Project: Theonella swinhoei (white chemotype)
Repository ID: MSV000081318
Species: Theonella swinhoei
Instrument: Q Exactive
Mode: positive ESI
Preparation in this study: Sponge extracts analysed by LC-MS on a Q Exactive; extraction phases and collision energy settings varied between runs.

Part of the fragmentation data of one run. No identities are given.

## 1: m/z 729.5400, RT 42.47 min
#Ion m/z;RA
175.1329;100
233.1747;51
157.1223;34
307.2629;17
413.2663;17
301.1407;17
291.2165;11
159.1380;10
176.1361;9
359.0277;9

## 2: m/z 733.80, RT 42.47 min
#Ion m/z;RA
175.1329;100
233.1745;51
157.1223;38
291.2165;11
159.1380;10
176.1362;9
679.4615;7
359.0266;6
234.1778;6
173.1175;6

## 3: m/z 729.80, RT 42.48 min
#Ion m/z;RA
175.1329;100
233.1747;51
157.1223;39
307.2624;15
301.1417;10
413.2651;10
359.0284;10
291.2159;10
159.1379;9
285.0092;9

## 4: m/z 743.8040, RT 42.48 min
#Ion m/z;RA
311.2939;100
233.1745;54
413.2658;40
312.2975;28
291.2161;15
414.2693;13
301.1402;12
679.4567;8
737.5023;8
234.1782;7

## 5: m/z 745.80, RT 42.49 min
#Ion m/z;RA
175.1329;100
233.1745;53
157.1223;33
311.2940;17
312.2979;17
413.2658;15
291.2166;12
159.1380;9
307.2626;9
234.1773;8

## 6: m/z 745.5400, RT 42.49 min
#Ion m/z;RA
175.1329;100
233.1746;51
157.1223;31
311.2940;26
312.2975;26
413.2655;20
291.2168;12
307.2630;9
159.1379;9
176.1362;9

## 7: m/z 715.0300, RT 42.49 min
#Ion m/z;RA
175.1329;100
233.1744;54
227.2004;47
157.1223;39
307.2626;17
149.0233;14
359.0275;14
291.2158;13
176.1366;10
285.0093;9

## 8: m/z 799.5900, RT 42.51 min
#Ion m/z;RA
167.0338;100
175.1329;27
233.1745;12
168.0373;11
355.0695;10
359.0283;10
285.0089;8
307.2619;7
227.2007;6
299.0609;5

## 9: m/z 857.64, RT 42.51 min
#Ion m/z;RA
227.2004;100
199.1692;92
228.2037;18
200.1725;15

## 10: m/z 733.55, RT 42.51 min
#Ion m/z;RA
175.1328;100
233.1745;53
157.1223;35
291.2162;12
159.1380;10
176.1361;9
621.4185;7
359.0274;7
173.1174;7
234.1777;6

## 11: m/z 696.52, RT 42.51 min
#Ion m/z;RA
175.1328;100
227.2003;56
233.1745;46
157.1223;39
171.1379;37
149.0233;29
359.0280;20
355.0691;18
307.2626;18
285.0089;18

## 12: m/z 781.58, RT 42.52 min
#Ion m/z;RA
175.1329;100
233.1746;53
359.0284;36
355.0699;35
299.0616;26
307.2628;23
285.0095;23
356.0699;17
621.4193;17
737.4998;16
